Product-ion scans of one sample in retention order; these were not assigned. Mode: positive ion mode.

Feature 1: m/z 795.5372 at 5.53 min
132.078[21%]; 324.181[20%]; 346.876[12%]; 351.227[19%]; 357.153[9%]; 464.794[12%]; 469.125[14%]; 491.778[10%]; 503.285[9%]; 516.987[18%]; 528.779[12%]; 607.970[16%]; 610.962[9%]; 612.724[15%]; 644.904[10%]; 647.814[11%]; 670.012[11%]; 700.284[14%]; 750.151[11%]; 753.376[13%]; 788.986[21%]; 795.538[100%]

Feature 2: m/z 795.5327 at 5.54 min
226.951[23%]; 230.908[18%]; 283.126[15%]; 329.091[18%]; 338.117[23%]; 376.150[25%]; 382.924[21%]; 401.476[16%]; 402.925[15%]; 414.829[20%]; 424.312[19%]; 431.149[17%]; 437.192[24%]; 437.333[16%]; 452.031[15%]; 452.814[17%]; 458.171[22%]; 474.897[20%]; 706.481[16%]; 730.569[26%]; 791.795[24%]; 795.539[100%]

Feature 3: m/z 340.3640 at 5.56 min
48.995[20%]; 91.055[40%]; 94.984[18%]; 97.105[19%]; 123.113[18%]; 140.149[20%]; 142.169[20%]; 156.173[68%]; 168.174[100%]; 169.174[18%]; 170.187[17%]; 181.922[19%]; 182.193[20%]; 183.105[18%]; 184.201[38%]; 186.898[18%]; 189.007[17%]; 196.113[28%]; 199.212[24%]; 213.235[18%]; 256.907[18%]; 338.280[18%]

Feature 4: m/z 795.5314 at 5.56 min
302.077[7%]; 374.160[8%]; 405.157[11%]; 405.313[11%]; 409.225[12%]; 425.280[12%]; 453.013[13%]; 460.256[12%]; 463.880[8%]; 468.879[12%]; 484.781[9%]; 542.974[8%]; 554.697[12%]; 560.845[16%]; 564.093[13%]; 567.260[12%]; 647.586[8%]; 657.097[12%]; 692.023[10%]; 783.851[23%]; 793.442[9%]; 795.543[100%]

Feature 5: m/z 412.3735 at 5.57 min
105.070[37%]; 107.085[29%]; 119.083[33%]; 120.998[30%]; 133.065[100%]; 145.047[39%]; 149.129[29%]; 158.922[29%]; 202.103[30%]; 202.936[37%]; 255.234[30%]; 256.049[29%]; 283.283[41%]; 284.104[33%]; 291.122[34%]; 312.285[52%]; 328.145[32%]; 340.315[36%]; 341.864[37%]; 369.161[34%]; 371.194[36%]; 375.146[29%]

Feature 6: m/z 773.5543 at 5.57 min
117.089[100%]; 288.919[48%]; 303.178[38%]; 311.113[35%]; 313.160[42%]; 347.169[39%]; 380.998[39%]; 405.161[46%]; 408.851[34%]; 433.288[30%]; 444.966[32%]; 479.506[46%]; 485.759[37%]; 543.889[39%]; 581.085[32%]; 587.778[33%]; 595.860[29%]; 606.366[53%]; 617.295[33%]; 677.140[40%]; 689.434[35%]; 733.358[37%]

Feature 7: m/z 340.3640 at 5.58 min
126.129[58%]; 134.934[38%]; 136.865[31%]; 136.924[39%]; 140.142[43%]; 140.991[39%]; 142.156[38%]; 150.894[34%]; 156.174[100%]; 161.995[33%]; 167.091[43%]; 168.174[52%]; 181.884[36%]; 182.185[36%]; 184.203[63%]; 185.201[35%]; 196.858[30%]; 210.124[40%]; 210.257[39%]; 225.930[34%]; 280.213[38%]; 317.184[33%]

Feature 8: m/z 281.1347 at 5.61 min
64.076[37%]; 91.053[36%]; 105.071[100%]; 133.066[91%]; 135.038[37%]; 141.069[30%]; 147.085[26%]; 149.024[33%]; 150.977[25%]; 161.097[27%]; 167.928[27%]; 173.984[39%]; 183.097[29%]; 183.911[29%]; 187.099[30%]; 196.105[36%]; 197.101[31%]; 205.125[40%]; 228.134[34%]; 228.889[32%]; 251.099[32%]; 264.061[28%]

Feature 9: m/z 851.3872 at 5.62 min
193.112[7%]; 327.234[8%]; 357.706[8%]; 361.075[7%]; 361.128[7%]; 372.660[7%]; 410.128[7%]; 435.117[7%]; 437.193[100%]; 437.855[7%]; 438.198[15%]; 438.310[13%]; 440.143[8%]; 440.202[8%]; 440.832[8%]; 519.729[8%]; 524.181[8%]; 571.710[8%]; 641.184[10%]; 712.052[8%]; 807.995[15%]; 808.036[7%]

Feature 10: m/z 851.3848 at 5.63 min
133.075[18%]; 206.957[21%]; 267.194[19%]; 318.941[18%]; 358.018[15%]; 365.016[18%]; 389.927[17%]; 419.015[16%]; 419.162[17%]; 424.747[19%]; 437.194[100%]; 438.196[29%]; 438.225[51%]; 439.199[14%]; 439.317[17%]; 462.077[17%]; 483.975[19%]; 547.832[16%]; 575.720[19%]; 604.799[18%]; 757.540[17%]; 811.031[16%]

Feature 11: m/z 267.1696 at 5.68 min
47.047[8%]; 50.947[8%]; 68.031[7%]; 71.952[10%]; 95.019[2%]; 97.989[9%]; 98.955[8%]; 98.985[100%]; 99.013[11%]; 99.078[3%]; 101.011[10%]; 128.058[9%]; 158.095[9%]; 166.071[7%]; 224.955[9%]; 231.847[9%]

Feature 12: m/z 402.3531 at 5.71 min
121.999[19%]; 211.092[13%]; 211.124[14%]; 212.924[11%]; 223.156[8%]; 237.233[9%]; 243.143[9%]; 248.106[15%]; 278.178[11%]; 282.193[13%]; 282.952[10%]; 283.260[100%]; 283.776[7%]; 284.135[9%]; 284.266[14%]; 285.270[9%]; 289.149[11%]; 296.873[12%]; 299.134[7%]; 308.238[12%]; 335.360[12%]; 368.355[8%]

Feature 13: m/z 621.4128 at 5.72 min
107.966[27%]; 279.175[21%]; 288.953[28%]; 289.122[30%]; 290.885[22%]; 292.193[30%]; 302.898[23%]; 340.134[34%]; 341.243[32%]; 355.703[24%]; 369.181[26%]; 374.828[29%]; 389.146[35%]; 390.286[27%]; 391.305[28%]; 420.198[26%]; 429.981[39%]; 474.725[22%]; 474.907[36%]; 479.241[32%]; 533.390[36%]; 621.420[100%]

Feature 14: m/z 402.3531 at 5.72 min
47.931[13%]; 110.109[10%]; 118.093[10%]; 158.043[10%]; 168.894[9%]; 176.040[8%]; 177.008[9%]; 194.017[9%]; 204.858[9%]; 209.980[14%]; 212.860[9%]; 229.139[10%]; 254.152[15%]; 264.883[12%]; 266.141[11%]; 266.171[9%]; 268.765[10%]; 275.159[9%]; 283.264[100%]; 284.263[14%]; 315.001[8%]; 390.089[11%]

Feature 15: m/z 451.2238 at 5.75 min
170.988[78%]; 181.978[69%]; 183.065[71%]; 184.979[55%]; 271.044[65%]; 289.074[64%]; 291.112[69%]; 303.313[80%]; 340.802[45%]; 347.036[71%]; 357.063[64%]; 359.149[91%]; 359.236[42%]; 371.164[56%]; 375.243[56%]; 383.033[100%]; 387.157[58%]; 387.243[69%]; 404.240[73%]; 405.169[53%]; 406.224[71%]; 407.163[65%]

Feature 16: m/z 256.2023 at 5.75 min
66.974[17%]; 115.936[15%]; 116.103[13%]; 131.163[15%]; 145.069[14%]; 154.079[14%]; 156.082[18%]; 158.097[13%]; 170.098[17%]; 171.104[100%]; 172.105[23%]; 173.118[12%]; 182.099[12%]; 184.111[38%]; 186.131[14%]; 187.026[19%]; 197.104[24%]; 206.942[13%]; 207.022[14%]; 215.987[15%]; 240.071[14%]; 256.206[64%]

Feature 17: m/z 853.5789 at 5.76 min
338.337[46%]; 340.214[43%]; 366.176[31%]; 403.089[30%]; 423.198[45%]; 451.229[45%]; 451.820[34%]; 461.077[36%]; 471.196[39%]; 503.165[36%]; 531.603[32%]; 548.900[46%]; 556.813[30%]; 569.818[36%]; 580.755[35%]; 604.760[31%]; 658.726[30%]; 690.961[41%]; 807.990[32%]; 811.507[38%]; 849.377[32%]; 853.581[100%]

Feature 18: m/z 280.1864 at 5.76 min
52.010[14%]; 109.065[17%]; 113.960[25%]; 124.120[22%]; 130.066[20%]; 133.070[18%]; 136.116[18%]; 143.899[14%]; 150.086[40%]; 152.109[16%]; 153.112[13%]; 183.051[21%]; 194.084[14%]; 195.084[15%]; 196.114[19%]; 209.110[18%]; 224.130[100%]; 225.129[25%]; 230.098[21%]; 233.066[17%]; 251.143[19%]; 262.153[18%]

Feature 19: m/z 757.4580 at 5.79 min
129.989[75%]; 135.933[76%]; 156.075[100%]; 284.142[67%]; 288.148[78%]; 309.918[94%]; 352.179[92%]; 389.821[82%]; 407.173[82%]; 408.180[78%]; 413.983[84%]; 421.190[67%]; 428.772[69%]; 450.873[71%]; 479.245[76%]; 495.768[76%]; 513.676[80%]; 576.738[71%]; 638.713[78%]; 724.771[82%]; 745.379[80%]; 754.350[71%]

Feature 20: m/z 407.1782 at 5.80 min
120.080[23%]; 123.115[23%]; 133.067[22%]; 153.023[22%]; 154.955[22%]; 155.086[22%]; 163.010[23%]; 186.949[22%]; 199.107[21%]; 200.136[23%]; 208.092[24%]; 227.053[24%]; 250.138[27%]; 282.155[24%]; 300.105[22%]; 317.138[21%]; 322.391[26%]; 342.251[27%]; 365.137[28%]; 387.239[22%]; 395.833[21%]; 407.184[100%]

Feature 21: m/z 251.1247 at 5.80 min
47.028[22%]; 97.989[29%]; 101.061[33%]; 103.052[32%]; 104.894[22%]; 105.071[72%]; 105.115[21%]; 107.081[27%]; 120.056[33%]; 133.065[100%]; 134.073[23%]; 135.078[31%]; 152.952[25%]; 156.986[20%]; 175.027[25%]; 181.088[25%]; 194.961[23%]; 208.003[21%]; 223.136[28%]; 225.066[24%]; 225.786[21%]; 233.127[18%]

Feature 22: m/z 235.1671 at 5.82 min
86.092[12%]; 95.049[14%]; 95.097[12%]; 98.973[16%]; 106.057[14%]; 106.967[13%]; 107.051[46%]; 108.051[13%]; 119.048[13%]; 119.081[14%]; 133.062[22%]; 135.043[20%]; 145.061[14%]; 149.071[13%]; 161.097[15%]; 163.075[20%]; 163.109[16%]; 179.106[100%]; 187.115[13%]; 191.109[13%]; 193.089[13%]; 235.168[46%]

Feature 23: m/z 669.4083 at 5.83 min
105.070[59%]; 126.064[63%]; 155.076[65%]; 215.092[68%]; 243.164[63%]; 281.905[60%]; 287.135[57%]; 303.143[57%]; 307.982[71%]; 331.181[71%]; 347.165[75%]; 380.218[60%]; 407.191[60%]; 418.384[65%]; 446.134[100%]; 468.870[59%]; 505.601[67%]; 539.405[63%]; 561.935[63%]; 607.749[60%]; 639.109[70%]; 642.919[62%]

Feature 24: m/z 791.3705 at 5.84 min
177.109[30%]; 204.004[44%]; 223.132[44%]; 302.246[31%]; 329.170[31%]; 329.260[31%]; 405.177[37%]; 406.183[30%]; 406.280[34%]; 407.179[100%]; 408.173[31%]; 413.468[43%]; 424.882[45%]; 437.192[33%]; 458.848[30%]; 478.134[46%]; 487.273[31%]; 551.836[56%]; 580.169[34%]; 621.426[34%]; 630.759[48%]; 685.432[34%]

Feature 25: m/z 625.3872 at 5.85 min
111.045[9%]; 133.066[15%]; 135.046[12%]; 158.188[11%]; 210.814[11%]; 211.066[10%]; 230.110[10%]; 271.123[13%]; 275.146[11%]; 276.130[12%]; 311.265[13%]; 327.159[9%]; 367.217[10%]; 371.156[11%]; 396.792[10%]; 455.101[11%]; 491.210[10%]; 502.697[11%]; 513.279[11%]; 516.988[11%]; 622.412[20%]; 625.388[100%]

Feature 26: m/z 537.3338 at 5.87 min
78.948[8%]; 111.045[9%]; 128.953[7%]; 130.071[10%]; 136.007[8%]; 138.875[7%]; 142.057[7%]; 156.079[10%]; 171.056[7%]; 189.045[7%]; 199.093[20%]; 219.081[7%]; 287.150[8%]; 310.005[7%]; 336.973[9%]; 364.126[7%]; 422.179[7%]; 465.256[8%]; 512.765[7%]; 521.423[7%]; 530.080[7%]; 537.340[100%]

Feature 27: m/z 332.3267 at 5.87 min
70.065[14%]; 91.052[22%]; 105.072[15%]; 109.073[22%]; 121.057[19%]; 122.109[17%]; 127.016[16%]; 137.009[18%]; 149.097[22%]; 150.095[14%]; 171.986[18%]; 187.008[16%]; 202.160[12%]; 205.813[13%]; 219.043[70%]; 220.036[16%]; 224.138[14%]; 240.269[100%]; 241.270[20%]; 242.287[18%]; 314.168[16%]; 332.326[26%]

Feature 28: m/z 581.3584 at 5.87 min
97.901[18%]; 211.092[27%]; 250.894[20%]; 283.260[22%]; 303.148[21%]; 333.242[23%]; 346.024[19%]; 349.792[17%]; 350.254[19%]; 353.141[19%]; 366.843[17%]; 372.169[20%]; 379.884[27%]; 406.095[18%]; 482.247[24%]; 515.102[21%]; 544.892[21%]; 574.049[20%]; 574.479[19%]; 576.202[22%]; 576.833[21%]; 581.364[100%]

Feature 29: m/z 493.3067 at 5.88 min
116.971[10%]; 127.035[7%]; 164.968[7%]; 171.066[7%]; 220.932[10%]; 243.114[9%]; 255.101[8%]; 306.890[7%]; 338.996[8%]; 348.929[10%]; 365.143[15%]; 375.081[8%]; 383.146[8%]; 387.902[9%]; 390.906[10%]; 418.136[9%]; 419.170[11%]; 442.694[8%]; 490.046[9%]; 490.358[10%]; 491.205[12%]; 493.313[100%]

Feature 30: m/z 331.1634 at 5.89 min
72.909[22%]; 91.055[53%]; 109.071[33%]; 119.094[34%]; 121.061[22%]; 121.110[30%]; 131.082[24%]; 149.088[29%]; 159.057[20%]; 177.023[30%]; 187.018[28%]; 195.893[33%]; 218.833[29%]; 219.045[48%]; 220.042[37%]; 221.047[25%]; 231.898[27%]; 240.269[100%]; 241.283[56%]; 248.158[19%]; 268.275[27%]; 275.088[21%]

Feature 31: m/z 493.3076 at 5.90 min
149.092[9%]; 171.066[9%]; 215.089[16%]; 243.071[13%]; 243.127[9%]; 253.042[9%]; 253.159[9%]; 289.142[12%]; 314.009[12%]; 376.207[9%]; 379.038[10%]; 387.143[9%]; 420.180[9%]; 425.776[12%]; 437.174[17%]; 445.474[13%]; 447.152[9%]; 461.820[9%]; 478.029[9%]; 482.837[9%]; 491.345[11%]; 493.309[100%]

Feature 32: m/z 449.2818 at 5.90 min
173.129[11%]; 186.085[15%]; 208.005[11%]; 222.021[15%]; 236.981[12%]; 250.185[11%]; 256.001[15%]; 273.000[12%]; 292.019[16%]; 292.083[13%]; 305.177[11%]; 338.992[12%]; 341.246[11%]; 342.114[14%]; 342.677[12%]; 365.140[11%]; 369.124[11%]; 403.204[16%]; 419.186[12%]; 430.207[12%]; 445.776[12%]; 449.286[100%]

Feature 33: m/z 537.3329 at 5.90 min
171.074[20%]; 198.924[24%]; 205.133[26%]; 263.860[24%]; 288.201[22%]; 301.969[20%]; 321.909[25%]; 333.154[19%]; 358.093[22%]; 365.144[20%]; 365.879[28%]; 388.254[23%]; 405.172[24%]; 420.197[20%]; 425.218[21%]; 443.137[19%]; 479.222[20%]; 486.552[22%]; 488.820[32%]; 496.228[23%]; 511.998[20%]; 537.335[100%]

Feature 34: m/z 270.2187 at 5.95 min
65.904[22%]; 123.096[26%]; 134.941[28%]; 141.034[30%]; 156.079[31%]; 158.060[18%]; 158.098[32%]; 161.125[23%]; 166.066[28%]; 170.094[40%]; 171.103[100%]; 172.116[24%]; 176.106[26%]; 181.099[19%]; 182.199[10%]; 184.112[53%]; 185.125[28%]; 212.065[25%]; 212.149[8%]; 219.072[31%]; 226.124[31%]; 240.929[17%]

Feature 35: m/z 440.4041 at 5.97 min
95.085[6%]; 102.091[26%]; 103.095[8%]; 107.085[6%]; 123.122[11%]; 128.105[6%]; 149.849[6%]; 201.207[8%]; 235.167[6%]; 239.235[6%]; 270.257[7%]; 273.892[6%]; 283.262[82%]; 284.264[16%]; 289.193[6%]; 300.288[25%]; 301.285[16%]; 301.310[6%]; 336.344[6%]; 340.318[100%]; 341.320[13%]; 343.832[6%]

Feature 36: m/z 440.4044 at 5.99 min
102.093[16%]; 117.055[9%]; 124.120[8%]; 178.143[9%]; 182.096[9%]; 192.156[8%]; 282.142[8%]; 282.714[9%]; 283.261[89%]; 283.305[8%]; 284.265[41%]; 285.075[8%]; 288.104[9%]; 300.288[10%]; 313.857[8%]; 340.320[100%]; 340.379[12%]; 341.323[30%]; 366.343[10%]; 371.167[9%]; 392.300[8%]; 440.409[11%]

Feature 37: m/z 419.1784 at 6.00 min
105.070[25%]; 130.141[21%]; 144.992[20%]; 149.030[25%]; 156.104[22%]; 185.049[20%]; 217.003[21%]; 226.106[24%]; 267.093[18%]; 269.039[39%]; 276.868[28%]; 283.273[22%]; 297.898[27%]; 303.829[20%]; 313.219[26%]; 325.013[30%]; 332.098[20%]; 350.019[18%]; 357.235[20%]; 374.133[22%]; 417.315[20%]; 419.183[100%]

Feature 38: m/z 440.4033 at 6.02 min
102.085[27%]; 124.993[23%]; 144.100[25%]; 174.023[27%]; 179.954[26%]; 181.960[24%]; 187.920[23%]; 188.794[26%]; 193.020[23%]; 210.996[23%]; 228.760[21%]; 241.924[23%]; 283.261[100%]; 284.266[32%]; 299.188[29%]; 300.291[24%]; 303.181[23%]; 340.320[64%]; 341.325[32%]; 342.332[23%]; 343.914[24%]; 438.333[24%]

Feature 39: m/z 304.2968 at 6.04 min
46.998[65%]; 76.997[92%]; 91.071[78%]; 170.011[59%]; 180.882[90%]; 184.111[100%]; 190.057[59%]; 211.989[78%]; 212.233[92%]; 218.886[67%]; 229.082[100%]; 245.888[98%]; 248.171[71%]; 272.136[96%]; 286.209[65%]; 288.172[94%]

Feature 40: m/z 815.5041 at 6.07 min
169.088[9%]; 171.066[9%]; 177.119[11%]; 207.796[8%]; 360.701[8%]; 381.223[10%]; 434.304[9%]; 479.245[8%]; 482.247[10%]; 500.770[9%]; 522.792[10%]; 535.796[12%]; 537.382[10%]; 546.198[8%]; 562.784[9%]; 657.730[10%]; 694.890[10%]; 730.415[11%]; 771.302[8%]; 794.609[8%]; 813.568[10%]; 815.507[100%]

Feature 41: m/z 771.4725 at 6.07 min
156.064[10%]; 191.139[10%]; 214.114[18%]; 234.149[8%]; 248.155[8%]; 287.145[11%]; 301.136[17%]; 315.156[11%]; 331.174[8%]; 335.130[10%]; 371.182[12%]; 379.829[9%]; 381.216[9%]; 391.193[10%]; 406.091[10%]; 473.164[9%]; 537.377[9%]; 563.067[8%]; 624.919[8%]; 707.079[10%]; 719.678[11%]; 771.483[100%]

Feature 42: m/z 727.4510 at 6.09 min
133.988[5%]; 140.911[5%]; 162.049[7%]; 216.092[7%]; 253.055[7%]; 285.122[6%]; 306.128[5%]; 331.185[5%]; 331.877[6%]; 347.170[5%]; 347.971[6%]; 359.199[5%]; 375.201[7%]; 419.181[6%]; 462.009[6%]; 502.804[5%]; 522.478[5%]; 619.974[5%]; 641.352[17%]; 670.342[5%]; 685.415[5%]; 727.461[100%]

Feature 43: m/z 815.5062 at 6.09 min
218.939[14%]; 282.949[10%]; 289.126[13%]; 310.903[9%]; 319.152[10%]; 347.166[11%]; 350.944[13%]; 351.183[10%]; 380.179[11%]; 406.798[12%]; 429.915[10%]; 485.746[11%]; 507.129[11%]; 536.797[9%]; 538.421[13%]; 548.220[10%]; 616.668[9%]; 734.049[9%]; 802.225[9%]; 813.513[13%]; 813.565[14%]; 815.518[100%]

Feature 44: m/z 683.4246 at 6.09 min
136.067[13%]; 156.077[12%]; 171.064[10%]; 230.120[11%]; 233.121[12%]; 243.121[11%]; 247.805[11%]; 255.038[10%]; 364.902[18%]; 405.162[10%]; 419.195[10%]; 419.228[18%]; 433.956[12%]; 466.357[16%]; 474.764[10%]; 476.157[14%]; 549.185[15%]; 581.849[15%]; 621.020[10%]; 668.303[10%]; 680.450[11%]; 683.432[100%]

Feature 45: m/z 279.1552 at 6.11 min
88.866[2%]; 93.038[2%]; 95.871[2%]; 99.017[2%]; 108.920[2%]; 119.852[2%]; 121.029[16%]; 122.038[3%]; 148.018[2%]; 149.024[100%]; 150.028[11%]; 150.054[3%]; 151.031[2%]; 167.037[4%]; 242.160[2%]

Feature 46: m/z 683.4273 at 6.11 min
144.038[3%]; 145.081[3%]; 159.123[3%]; 171.059[5%]; 216.105[3%]; 258.156[3%]; 271.087[3%]; 289.139[3%]; 301.147[4%]; 315.178[3%]; 348.172[3%]; 405.171[8%]; 405.234[3%]; 408.695[4%]; 419.229[5%]; 461.193[3%]; 512.815[4%]; 597.321[5%]; 598.334[3%]; 644.346[3%]; 673.810[3%]; 683.435[100%]

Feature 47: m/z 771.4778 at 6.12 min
173.085[10%]; 184.106[11%]; 186.091[10%]; 199.099[14%]; 214.915[11%]; 231.081[11%]; 245.071[9%]; 263.857[12%]; 264.216[9%]; 284.159[9%]; 296.897[10%]; 333.962[9%]; 384.753[8%]; 419.236[15%]; 428.501[11%]; 495.286[10%]; 534.112[12%]; 609.916[14%]; 685.387[10%]; 687.383[8%]; 723.384[9%]; 771.481[100%]

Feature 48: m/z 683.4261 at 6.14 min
101.885[3%]; 171.057[3%]; 200.102[3%]; 228.140[3%]; 243.118[4%]; 246.112[3%]; 259.116[4%]; 287.142[4%]; 331.175[3%]; 345.181[3%]; 351.160[3%]; 384.190[3%]; 401.173[3%]; 403.220[3%]; 419.162[3%]; 435.221[3%]; 535.653[3%]; 557.546[3%]; 597.325[10%]; 598.319[3%]; 680.452[4%]; 683.432[100%]

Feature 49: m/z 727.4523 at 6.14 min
158.962[14%]; 177.106[14%]; 226.256[21%]; 243.118[13%]; 261.222[13%]; 278.965[15%]; 286.744[15%]; 301.161[16%]; 310.910[20%]; 331.214[16%]; 340.901[17%]; 376.211[17%]; 385.162[15%]; 453.242[13%]; 497.391[14%]; 522.314[14%]; 557.428[14%]; 593.840[13%]; 641.325[14%]; 685.419[14%]; 686.448[15%]; 727.460[100%]

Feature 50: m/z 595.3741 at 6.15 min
111.043[7%]; 139.072[9%]; 155.069[9%]; 170.832[9%]; 175.080[9%]; 183.105[16%]; 186.085[8%]; 230.110[8%]; 233.142[8%]; 243.110[10%]; 259.110[15%]; 283.223[8%]; 287.145[11%]; 303.140[8%]; 315.188[11%]; 331.181[8%]; 359.877[8%]; 365.145[7%]; 454.951[9%]; 509.275[15%]; 511.269[10%]; 595.378[100%]

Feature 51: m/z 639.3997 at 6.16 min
60.997[2%]; 111.045[3%]; 155.065[5%]; 171.064[7%]; 199.121[3%]; 214.116[3%]; 215.088[4%]; 229.109[3%]; 230.104[3%]; 232.101[3%]; 271.145[3%]; 272.165[3%]; 278.968[3%]; 301.141[3%]; 303.141[3%]; 312.684[3%]; 375.205[6%]; 546.473[3%]; 553.302[10%]; 555.823[3%]; 617.815[3%]; 639.406[100%]

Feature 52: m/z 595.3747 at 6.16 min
142.059[5%]; 149.861[4%]; 155.075[5%]; 171.059[4%]; 199.089[7%]; 199.099[4%]; 214.118[4%]; 215.086[7%]; 216.098[4%]; 227.125[4%]; 232.089[4%]; 243.119[5%]; 335.196[4%]; 348.179[5%]; 395.279[4%]; 425.871[4%]; 447.060[4%]; 504.412[4%]; 509.274[11%]; 510.276[10%]; 584.459[5%]; 595.380[100%]

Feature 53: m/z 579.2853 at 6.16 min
158.977[17%]; 238.891[12%]; 255.108[13%]; 275.073[15%]; 283.203[14%]; 297.078[12%]; 300.743[15%]; 301.009[14%]; 301.141[100%]; 302.144[37%]; 329.817[12%]; 331.221[16%]; 344.874[12%]; 352.874[15%]; 374.811[12%]; 387.145[15%]; 390.210[14%]; 442.836[18%]; 488.971[12%]; 490.429[20%]; 494.156[12%]; 577.386[14%]

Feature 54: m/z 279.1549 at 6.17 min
56.955[7%]; 69.940[7%]; 93.899[8%]; 105.004[6%]; 109.134[8%]; 114.961[7%]; 117.070[6%]; 121.028[29%]; 122.036[8%]; 144.090[5%]; 148.935[7%]; 149.022[100%]; 150.025[19%]; 166.978[5%]; 167.052[6%]; 171.071[6%]; 181.067[10%]; 201.032[6%]; 220.110[7%]; 226.097[8%]; 240.938[7%]; 247.059[5%]

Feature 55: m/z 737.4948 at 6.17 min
335.294[14%]; 341.176[13%]; 364.426[13%]; 405.165[9%]; 427.384[11%]; 488.540[9%]; 531.814[9%]; 569.324[9%]; 589.778[10%]; 595.432[14%]; 625.975[12%]; 636.360[9%]; 637.918[11%]; 643.469[12%]; 647.500[12%]; 653.515[9%]; 672.353[10%]; 683.437[10%]; 708.753[10%]; 723.169[13%]; 732.873[15%]; 737.496[100%]

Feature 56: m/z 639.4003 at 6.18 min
139.076[9%]; 152.991[6%]; 155.068[7%]; 171.061[9%]; 213.036[6%]; 215.088[11%]; 287.145[6%]; 301.136[6%]; 302.980[5%]; 318.153[6%]; 355.105[5%]; 374.229[6%]; 376.196[5%]; 391.047[5%]; 432.750[6%]; 483.318[7%]; 485.162[6%]; 537.465[5%]; 603.521[6%]; 618.368[5%]; 635.878[5%]; 639.406[100%]

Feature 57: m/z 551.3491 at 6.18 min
156.072[3%]; 171.063[6%]; 188.069[4%]; 199.089[3%]; 215.083[6%]; 217.020[4%]; 217.067[3%]; 246.100[3%]; 257.948[4%]; 274.132[4%]; 276.120[4%]; 303.134[3%]; 346.843[4%]; 383.414[3%]; 385.182[4%]; 407.725[4%]; 425.230[3%]; 462.706[4%]; 465.238[13%]; 467.249[4%]; 480.260[4%]; 551.353[100%]

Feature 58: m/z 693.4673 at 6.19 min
107.960[5%]; 133.066[6%]; 158.015[5%]; 170.998[5%]; 192.948[5%]; 247.112[5%]; 295.180[6%]; 447.253[5%]; 447.990[5%]; 467.100[5%]; 474.706[5%]; 529.173[5%]; 532.943[6%]; 545.286[6%]; 568.877[5%]; 585.305[5%]; 587.296[5%]; 619.329[6%]; 660.033[5%]; 667.716[5%]; 685.098[5%]; 693.471[100%]

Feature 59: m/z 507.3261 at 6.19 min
62.058[6%]; 98.035[8%]; 112.046[6%]; 116.984[7%]; 156.074[8%]; 171.063[13%]; 243.128[9%]; 249.068[7%]; 255.015[7%]; 279.164[6%]; 309.175[7%]; 324.851[7%]; 357.186[8%]; 361.120[7%]; 387.215[8%]; 421.219[11%]; 423.226[6%]; 435.235[6%]; 449.191[7%]; 455.257[7%]; 458.341[6%]; 507.326[100%]

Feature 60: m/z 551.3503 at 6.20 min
111.042[3%]; 112.048[6%]; 127.037[6%]; 140.090[3%]; 155.067[5%]; 156.075[4%]; 171.061[4%]; 186.085[4%]; 199.091[6%]; 215.085[5%]; 217.061[3%]; 275.181[3%]; 287.150[3%]; 288.152[4%]; 303.138[4%]; 331.179[3%]; 425.201[6%]; 465.244[10%]; 466.249[5%]; 479.259[4%]; 548.832[3%]; 551.353[100%]

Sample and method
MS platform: maXis
Run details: dose: 10 µM; run type: standard; extract: methanol
Dataset: NIH Pharmacologically Active Library
